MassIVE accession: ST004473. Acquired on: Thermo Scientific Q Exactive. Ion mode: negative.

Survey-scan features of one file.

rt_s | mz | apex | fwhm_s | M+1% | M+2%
253 | 92.957 | 4.1e4 | 28 | - | -
253 | 74.962 | 3.9e4 | 22 | - | -
254 | 179.038 | 2.2e5 | 71 | - | -
254 | 329.923 | 9.3e4 | 19 | - | -
254 | 252.942 | 9.3e4 | 65 | - | -
254 | 792.533 | 7.8e4 | 10 | 37 | -
254 | 152.884 | 6.8e4 | 19 | - | -
254 | 816.577 | 5.7e4 | 9 | 56 | -
254 | 300.968 | 4.5e4 | 16 | - | -
254 | 254.939 | 3.7e4 | 85 | - | -
254 | 232.925 | 3.6e4 | 50 | - | -
256 | 330.919 | 3.7e5 | 18 | 21 | 41
256 | 258.921 | 2.9e5 | 19 | - | -
256 | 224.008 | 1.6e5 | 67 | - | -
256 | 118.001 | 1.4e5 | 59 | - | -
256 | 276.932 | 1.1e5 | 19 | - | -
256 | 276.978 | 9.9e4 | 21 | - | -
256 | 110.899 | 9.4e4 | 66 | - | -
256 | 150.887 | 6.0e4 | 15 | - | -
256 | 314.906 | 5.2e4 | 44 | - | -
256 | 92.899 | 4.1e4 | 22 | - | -
257 | 181.062 | 2.7e5 | 7 | - | -
257 | 128.999 | 1.4e5 | 37 | - | -
257 | 130.996 | 1.0e5 | 32 | - | -
257 | 92.900 | 4.0e4 | 19 | - | -
257 | 182.003 | 3.9e4 | 142 | - | -
259 | 98.967 | 2.3e5 | 58 | - | -
259 | 226.005 | 7.3e4 | 73 | - | -
259 | 174.964 | 6.0e4 | 63 | - | -
259 | 259.921 | 4.3e4 | 21 | - | -
259 | 167.066 | 3.6e4 | 78 | - | -
260 | 252.055 | 9.9e4 | 46 | - | -
260 | 158.127 | 5.3e4 | 20 | - | -
260 | 220.971 | 4.8e4 | 38 | - | -
262 | 78.986 | 4.3e4 | 9 | - | -
263 | 531.124 | 1.6e5 | 10 | 24 | 96
263 | 216.078 | 1.2e5 | 43 | 15 | -
263 | 442.144 | 1.2e5 | 10 | 33 | 31
263 | 406.428 | 7.9e4 | 10 | - | -
263 | 478.121 | 7.2e4 | 9 | - | -
263 | 586.125 | 6.4e4 | 9 | - | -
263 | 378.137 | 5.3e4 | 10 | - | -
263 | 480.118 | 4.2e4 | 7 | - | -
263 | 535.118 | 4.2e4 | 10 | - | -
264 | 219.176 | 4.2e5 | 101 | 14 | -
264 | 172.088 | 1.7e5 | 41 | - | -
264 | 405.905 | 8.0e4 | 10 | 24 | -
264 | 584.128 | 5.3e4 | 10 | - | -
264 | 166.984 | 3.8e4 | 53 | - | -
266 | 91.030 | 6.1e4 | 25 | - | -
266 | 107.036 | 4.5e4 | 46 | - | -
266 | 132.057 | 3.8e4 | 25 | - | -
266 | 92.025 | 3.6e4 | 28 | - | -
273 | 124.052 | 2.1e5 | 9 | - | -
275 | 222.011 | 1.1e5 | 67 | - | -
276 | 148.041 | 3.4e5 | 152 | - | -
276 | 184.000 | 4.1e4 | 140 | - | -
278 | 146.025 | 3.2e5 | 38 | 8 | -
278 | 205.062 | 3.0e5 | 9 | 11 | -
278 | 241.039 | 5.3e4 | 9 | - | -
278 | 202.929 | 4.5e4 | 68 | - | -
279 | 237.003 | 3.9e4 | 112 | - | -
281 | 343.499 | 3.7e4 | 69 | - | -
285 | 136.040 | 4.8e4 | 19 | - | -
285 | 158.127 | 4.7e4 | 41 | - | -
288 | 109.041 | 1.6e5 | 44 | - | -
292 | 158.046 | 2.1e5 | 13 | - | -
294 | 305.115 | 4.0e4 | 22 | - | -
297 | 371.102 | 7.0e4 | 28 | - | -
297 | 184.062 | 7.0e4 | 22 | - | -
297 | 283.084 | 5.2e4 | 32 | - | -
297 | 149.044 | 3.6e4 | 84 | - | -
300 | 335.126 | 1.4e5 | 25 | - | -
300 | 342.500 | 3.8e4 | 56 | - | -
310 | 118.970 | 3.6e4 | 109 | - | -
315 | 70.965 | 3.7e4 | 10 | - | -
322 | 885.551 | 5.3e4 | 66 | - | -
322 | 755.507 | 4.6e4 | 54 | - | -
322 | 702.503 | 4.1e4 | 28 | - | -
329 | 106.041 | 2.0e5 | 9 | - | -
329 | 871.345 | 5.5e4 | 22 | - | -
329 | 916.512 | 4.8e4 | 39 | - | -
331 | 704.501 | 5.1e4 | 54 | - | -
332 | 179.038 | 8.3e4 | 52 | - | -
334 | 301.108 | 6.2e4 | 28 | - | -
334 | 759.500 | 3.8e4 | 16 | - | -
335 | 695.667 | 4.1e4 | 23 | - | -
338 | 643.662 | 4.2e4 | 16 | - | -
339 | 929.007 | 3.6e4 | 22 | - | -
342 | 355.485 | 5.0e4 | 20 | - | -
344 | 947.008 | 5.0e4 | 41 | - | -
345 | 335.125 | 1.6e5 | 26 | 14 | -
345 | 371.102 | 6.9e4 | 35 | - | -
345 | 768.667 | 4.3e4 | 16 | - | -
345 | 145.051 | 4.1e4 | 54 | - | -
348 | 447.985 | 4.4e4 | 29 | - | -
348 | 498.658 | 4.0e4 | 26 | - | -
351 | 695.002 | 5.3e4 | 15 | - | -
353 | 764.007 | 4.5e4 | 23 | - | -
353 | 257.925 | 3.9e4 | 38 | - | -
354 | 917.511 | 5.5e4 | 29 | - | -
354 | 143.970 | 4.8e4 | 44 | - | -
355 | 819.007 | 4.5e4 | 9 | - | -
358 | 604.332 | 5.7e4 | 42 | - | -
358 | 948.007 | 4.5e4 | 38 | - | -
358 | 705.498 | 4.0e4 | 26 | - | -
358 | 639.002 | 3.7e4 | 32 | - | -
358 | 942.681 | 3.6e4 | 28 | - | -
360 | 572.990 | 9.4e4 | 69 | - | -
360 | 585.998 | 4.3e4 | 22 | - | -
360 | 696.333 | 4.1e4 | 32 | - | -
360 | 691.340 | 3.7e4 | 9 | - | -
360 | 946.677 | 3.7e4 | 26 | - | -
361 | 478.661 | 3.9e4 | 12 | - | -
363 | 372.304 | 8.4e4 | 117 | - | -
363 | 782.009 | 8.2e4 | 53 | - | -
363 | 606.994 | 6.1e4 | 22 | - | -
363 | 755.506 | 4.2e4 | 13 | - | -
363 | 650.498 | 4.0e4 | 20 | - | -
363 | 749.002 | 3.6e4 | 10 | - | -
364 | 248.080 | 6.6e4 | 43 | - | -
364 | 756.505 | 5.9e4 | 84 | - | -
364 | 676.002 | 4.7e4 | 76 | - | -
364 | 627.991 | 4.6e4 | 12 | - | -
364 | 747.671 | 4.5e4 | 23 | - | -
364 | 870.012 | 3.9e4 | 7 | - | -
364 | 732.999 | 3.7e4 | 33 | - | -
366 | 499.989 | 5.2e4 | 35 | - | -
366 | 929.008 | 4.9e4 | 43 | - | -
367 | 462.324 | 9.4e4 | 30 | - | -
367 | 943.346 | 6.6e4 | 43 | - | -
367 | 702.504 | 4.1e4 | 35 | - | -
367 | 180.947 | 3.8e4 | 107 | - | -
368 | 330.980 | 5.4e4 | 51 | - | -
370 | 757.504 | 6.8e4 | 61 | - | -
370 | 758.502 | 5.9e4 | 48 | 59 | -
370 | 876.004 | 5.3e4 | 19 | - | -
370 | 942.681 | 4.7e4 | 21 | - | -
370 | 269.213 | 3.9e4 | 14 | - | -
371 | 167.997 | 9.5e4 | 17 | - | -
371 | 140.922 | 7.2e4 | 52 | - | -
371 | 142.918 | 7.1e4 | 58 | - | -
371 | 593.501 | 5.8e4 | 48 | - | -
371 | 392.319 | 4.6e4 | 38 | - | -
371 | 193.893 | 4.1e4 | 76 | - | -
371 | 497.991 | 3.8e4 | 17 | - | -
373 | 227.087 | 6.3e4 | 20 | - | -
373 | 820.339 | 6.3e4 | 27 | - | -
373 | 121.053 | 5.8e4 | 32 | - | -
374 | 586.664 | 6.9e4 | 19 | - | -
374 | 819.008 | 5.6e4 | 44 | - | -
374 | 567.000 | 5.4e4 | 36 | - | -
374 | 733.997 | 4.9e4 | 33 | - | -
374 | 919.508 | 4.7e4 | 20 | - | -
374 | 137.024 | 3.8e4 | 16 | - | -
376 | 620.003 | 5.7e4 | 71 | - | -
376 | 657.335 | 5.7e4 | 16 | - | -
376 | 677.999 | 5.6e4 | 65 | - | -
376 | 90.028 | 4.9e4 | 63 | - | -
377 | 167.054 | 7.2e4 | 40 | - | -
377 | 600.491 | 6.5e4 | 97 | - | -
377 | 945.510 | 4.4e4 | 9 | - | -
378 | 207.044 | 6.7e4 | 40 | - | -
378 | 704.500 | 5.6e4 | 42 | - | -
378 | 892.008 | 5.3e4 | 21 | - | -
378 | 205.039 | 5.2e4 | 19 | - | -
380 | 925.012 | 7.7e4 | 58 | - | -
380 | 946.676 | 4.9e4 | 9 | - | -
380 | 748.336 | 3.9e4 | 9 | - | -
381 | 540.498 | 6.9e4 | 55 | - | -
381 | 161.047 | 6.1e4 | 24 | - | -
381 | 194.065 | 4.6e4 | 70 | - | -
381 | 150.115 | 4.2e4 | 11 | - | -
383 | 696.333 | 6.0e4 | 21 | - | -
383 | 703.501 | 6.0e4 | 61 | - | -
383 | 89.997 | 4.2e4 | 11 | - | -
383 | 169.007 | 3.9e4 | 11 | - | -
384 | 108.046 | 1.4e5 | 39 | - | -
384 | 890.010 | 7.0e4 | 17 | - | -
384 | 555.323 | 6.5e4 | 43 | - | -
384 | 837.675 | 5.6e4 | 37 | - | -
384 | 839.505 | 5.4e4 | 36 | - | -
384 | 918.012 | 4.3e4 | 11 | - | -
384 | 733.333 | 4.2e4 | 20 | - | -
386 | 205.047 | 1.6e5 | 42 | - | -
386 | 656.669 | 5.2e4 | 17 | - | -
386 | 323.011 | 5.0e4 | 42 | - | -
386 | 691.340 | 4.4e4 | 23 | - | -
386 | 758.501 | 4.4e4 | 23 | - | -
387 | 89.043 | 5.4e4 | 39 | - | -
387 | 585.998 | 3.7e4 | 14 | - | -
388 | 839.338 | 2.0e5 | 77 | - | -
388 | 167.997 | 9.4e4 | 33 | - | -
388 | 944.513 | 5.6e4 | 53 | - | -
388 | 924.348 | 5.3e4 | 29 | - | -
388 | 282.252 | 4.7e4 | 9 | - | -
388 | 149.998 | 4.1e4 | 11 | - | -
390 | 159.066 | 1.2e5 | 24 | - | -
390 | 979.348 | 9.2e4 | 37 | - | -
390 | 787.666 | 6.8e4 | 27 | - | -
390 | 604.997 | 6.7e4 | 52 | - | -
390 | 620.003 | 4.8e4 | 10 | - | -
390 | 162.020 | 4.3e4 | 21 | - | -
391 | 293.176 | 1.3e5 | 47 | - | -
391 | 567.000 | 6.5e4 | 10 | - | -
391 | 219.141 | 6.0e4 | 42 | - | -
391 | 821.669 | 5.1e4 | 16 | - | -
391 | 948.007 | 4.9e4 | 29 | - | -
393 | 118.041 | 3.2e5 | 52 | - | -
393 | 183.061 | 2.8e5 | 52 | - | -
393 | 917.510 | 9.4e4 | 33 | - | -
394 | 329.153 | 4.4e4 | 11 | - | -
396 | 215.071 | 7.9e4 | 19 | - | -
396 | 218.934 | 6.6e4 | 39 | - | -
396 | 390.987 | 6.2e4 | 17 | - | -
396 | 593.501 | 6.1e4 | 19 | - | -
396 | 179.094 | 4.6e4 | 9 | - | -
397 | 137.083 | 9.2e4 | 23 | - | -
397 | 193.893 | 5.4e4 | 30 | - | -
397 | 269.213 | 4.3e4 | 11 | - | -
397 | 74.024 | 4.2e4 | 17 | - | -
398 | 221.042 | 7.6e4 | 49 | - | -
398 | 392.985 | 5.0e4 | 33 | - | -
398 | 757.504 | 4.5e4 | 17 | - | -
400 | 165.078 | 2.4e5 | 23 | - | -
400 | 251.115 | 5.3e4 | 13 | - | -
400 | 231.953 | 5.3e4 | 59 | - | -
400 | 171.066 | 4.1e4 | 14 | - | -
401 | 74.024 | 9.2e4 | 47 | - | -
401 | 185.082 | 4.9e4 | 16 | - | -
401 | 180.947 | 4.1e4 | 14 | - | -
403 | 184.000 | 4.5e4 | 19 | - | -
404 | 187.039 | 6.6e4 | 52 | - | -
404 | 236.045 | 4.0e4 | 10 | - | -
406 | 393.278 | 1.2e5 | 106 | - | -
407 | 675.669 | 1.2e5 | 24 | - | -
407 | 927.010 | 9.4e4 | 29 | - | -
407 | 149.024 | 8.2e4 | 27 | - | -
407 | 533.660 | 6.0e4 | 11 | - | -
408 | 498.658 | 7.9e4 | 43 | - | -
410 | 447.319 | 1.4e5 | 31 | - | -
410 | 70.965 | 8.0e4 | 9 | - | -
410 | 589.327 | 8.0e4 | 47 | - | -
410 | 141.030 | 7.6e4 | 9 | - | -
410 | 948.005 | 6.5e4 | 10 | - | -
410 | 625.328 | 5.0e4 | 20 | - | -
410 | 151.040 | 4.8e4 | 14 | - | -
411 | 481.989 | 2.0e5 | 24 | - | -
411 | 782.341 | 1.6e5 | 26 | - | -
411 | 482.655 | 1.6e5 | 29 | - | -
411 | 675.003 | 9.2e4 | 76 | - | -
411 | 925.679 | 9.1e4 | 43 | - | -
411 | 365.247 | 8.4e4 | 118 | - | -
411 | 555.322 | 8.3e4 | 7 | - | -
411 | 837.672 | 7.4e4 | 23 | - | -
411 | 179.035 | 5.3e4 | 9 | - | -
413 | 766.005 | 1.7e5 | 16 | - | -
413 | 659.998 | 1.6e5 | 46 | - | -
413 | 462.325 | 1.5e5 | 23 | - | -
413 | 605.664 | 1.3e5 | 14 | - | -
413 | 585.998 | 7.1e4 | 24 | - | -
413 | 624.663 | 6.9e4 | 66 | - | -
413 | 870.679 | 6.9e4 | 57 | - | -
414 | 426.323 | 2.6e5 | 39 | - | -
414 | 550.663 | 2.1e5 | 23 | - | -
414 | 802.007 | 1.8e5 | 17 | - | -
414 | 241.031 | 1.8e5 | 14 | - | -
414 | 842.001 | 9.9e4 | 14 | - | -
414 | 838.342 | 9.8e4 | 14 | - | -
414 | 981.344 | 8.9e4 | 34 | - | -
414 | 748.337 | 8.0e4 | 13 | - | -
414 | 732.666 | 7.8e4 | 42 | - | -
414 | 821.005 | 6.2e4 | 43 | - | -
416 | 464.321 | 1.5e5 | 11 | - | -
416 | 871.345 | 1.0e5 | 26 | - | -
416 | 586.664 | 8.1e4 | 37 | - | -
416 | 768.667 | 8.0e4 | 63 | - | -
417 | 944.013 | 2.4e5 | 16 | 67 | 61
417 | 730.004 | 2.3e5 | 18 | 64 | 76
417 | 428.985 | 2.2e5 | 27 | - | -
417 | 786.334 | 1.8e5 | 14 | - | -
417 | 659.333 | 1.7e5 | 21 | - | -
417 | 406.991 | 1.7e5 | 49 | - | -
417 | 766.671 | 1.5e5 | 24 | - | -
417 | 837.508 | 1.5e5 | 17 | - | -
417 | 765.339 | 1.5e5 | 30 | - | -
417 | 838.507 | 1.4e5 | 14 | - | -
417 | 554.657 | 1.3e5 | 30 | - | -
417 | 781.010 | 1.3e5 | 17 | - | -
417 | 658.001 | 1.3e5 | 27 | - | -
417 | 804.003 | 1.2e5 | 17 | - | -
417 | 567.998 | 9.6e4 | 31 | - | -
417 | 252.055 | 9.6e4 | 6 | - | -
417 | 495.662 | 8.0e4 | 18 | - | -
417 | 804.669 | 7.9e4 | 54 | - | -
417 | 639.002 | 7.8e4 | 40 | - | -
417 | 787.666 | 7.7e4 | 13 | - | -
417 | 799.343 | 7.0e4 | 43 | - | -
417 | 249.978 | 6.9e4 | 11 | - | -
417 | 551.981 | 5.6e4 | 13 | - | -
418 | 836.010 | 4.3e5 | 72 | - | -
418 | 427.654 | 3.9e5 | 30 | - | -
418 | 516.659 | 3.6e5 | 24 | 108 | -
418 | 513.996 | 3.5e5 | 21 | - | -
418 | 496.994 | 3.5e5 | 21 | - | -
418 | 426.989 | 3.4e5 | 26 | - | -
418 | 434.491 | 3.2e5 | 23 | - | -
418 | 551.994 | 3.2e5 | 26 | - | -
418 | 623.997 | 3.0e5 | 21 | - | -
418 | 697.331 | 3.0e5 | 10 | - | -
418 | 553.325 | 2.9e5 | 23 | - | -
418 | 492.487 | 2.9e5 | 21 | - | -
418 | 487.494 | 2.9e5 | 31 | - | -
418 | 836.676 | 2.9e5 | 47 | - | -
418 | 514.994 | 2.7e5 | 26 | 99 | -
418 | 380.489 | 2.5e5 | 40 | - | -
418 | 692.671 | 2.5e5 | 21 | 31 | -
418 | 519.987 | 2.3e5 | 17 | - | -
418 | 598.494 | 2.3e5 | 23 | - | -
418 | 783.672 | 2.3e5 | 26 | - | -
418 | 446.653 | 2.3e5 | 21 | - | -
418 | 463.655 | 2.3e5 | 18 | - | -
418 | 481.323 | 2.2e5 | 27 | - | -
418 | 570.994 | 2.1e5 | 21 | - | -
418 | 624.996 | 2.1e5 | 21 | - | -
418 | 410.652 | 2.1e5 | 11 | - | -
418 | 785.669 | 2.1e5 | 9 | - | -
418 | 641.665 | 2.1e5 | 21 | - | -
418 | 544.492 | 2.0e5 | 30 | - | -
418 | 405.993 | 2.0e5 | 24 | - | -
418 | 801.340 | 1.9e5 | 16 | - | -
418 | 787.001 | 1.9e5 | 16 | - | -
418 | 872.677 | 1.8e5 | 10 | - | -
418 | 326.488 | 1.8e5 | 69 | - | -
418 | 304.979 | 1.8e5 | 20 | - | -
418 | 697.997 | 1.8e5 | 30 | - | -
418 | 642.330 | 1.7e5 | 14 | - | -
418 | 802.671 | 1.6e5 | 24 | - | -
418 | 518.656 | 1.6e5 | 24 | 101 | -
418 | 873.342 | 1.6e5 | 20 | - | -
418 | 409.321 | 1.5e5 | 27 | - | -
418 | 333.477 | 1.4e5 | 30 | - | -
418 | 496.328 | 1.4e5 | 27 | - | -
418 | 549.997 | 1.4e5 | 14 | - | -
418 | 874.007 | 1.4e5 | 20 | - | -
418 | 872.011 | 1.4e5 | 30 | - | -
418 | 677.667 | 1.4e5 | 14 | 62 | -
418 | 730.669 | 1.4e5 | 20 | 105 | -
418 | 834.013 | 1.4e5 | 23 | - | -
418 | 604.998 | 1.3e5 | 27 | - | -
418 | 834.678 | 1.3e5 | 53 | 112 | -
418 | 70.965 | 1.3e5 | 14 | - | -
418 | 143.027 | 1.3e5 | 16 | - | -
418 | 587.996 | 1.3e5 | 18 | - | -
418 | 623.331 | 1.2e5 | 19 | - | -
418 | 606.329 | 1.2e5 | 29 | - | -
418 | 660.664 | 1.2e5 | 31 | - | -
418 | 926.344 | 1.2e5 | 21 | - | -
418 | 408.655 | 1.2e5 | 33 | - | -
418 | 942.016 | 1.2e5 | 18 | 94 | -
418 | 819.673 | 1.2e5 | 7 | - | -
418 | 927.675 | 1.1e5 | 27 | - | -
418 | 483.320 | 1.1e5 | 17 | - | -
418 | 587.330 | 1.1e5 | 41 | - | -
418 | 626.993 | 1.1e5 | 43 | - | -
418 | 782.008 | 1.0e5 | 23 | - | -
418 | 978.683 | 1.0e5 | 30 | - | -
418 | 72.963 | 1.0e5 | 19 | - | -
418 | 607.660 | 1.0e5 | 11 | - | -
418 | 502.319 | 9.9e4 | 19 | - | -
418 | 196.064 | 9.8e4 | 16 | - | -
418 | 980.013 | 9.7e4 | 44 | - | -
418 | 980.679 | 9.7e4 | 43 | - | -
418 | 929.008 | 9.7e4 | 14 | - | -
418 | 661.995 | 9.5e4 | 23 | - | -
418 | 945.344 | 9.3e4 | 56 | - | -
418 | 593.500 | 9.1e4 | 18 | - | -
418 | 391.653 | 9.1e4 | 47 | - | -
418 | 728.672 | 8.8e4 | 24 | 83 | -
418 | 891.010 | 8.6e4 | 24 | - | -
418 | 392.985 | 8.1e4 | 11 | - | -
418 | 604.332 | 8.0e4 | 26 | - | -
418 | 705.497 | 7.6e4 | 13 | - | -
418 | 818.342 | 7.4e4 | 16 | - | -
418 | 141.973 | 7.1e4 | 49 | - | -
418 | 254.971 | 7.0e4 | 46 | - | -
418 | 904.261 | 7.0e4 | 7 | - | -
418 | 620.003 | 6.2e4 | 21 | - | -
420 | 252.974 | 4.0e5 | 44 | - | -
420 | 444.657 | 3.7e5 | 29 | - | -
420 | 552.660 | 3.5e5 | 39 | - | -
420 | 783.007 | 3.5e5 | 21 | 37 | 90
420 | 352.989 | 3.5e5 | 50 | - | -
420 | 146.967 | 3.5e5 | 54 | - | -
420 | 693.337 | 3.4e5 | 29 | - | -
420 | 276.480 | 3.4e5 | 27 | - | -
420 | 480.658 | 3.4e5 | 18 | - | -
420 | 275.481 | 3.3e5 | 34 | - | -
420 | 445.322 | 3.3e5 | 29 | - | -
420 | 385.482 | 3.3e5 | 21 | - | -
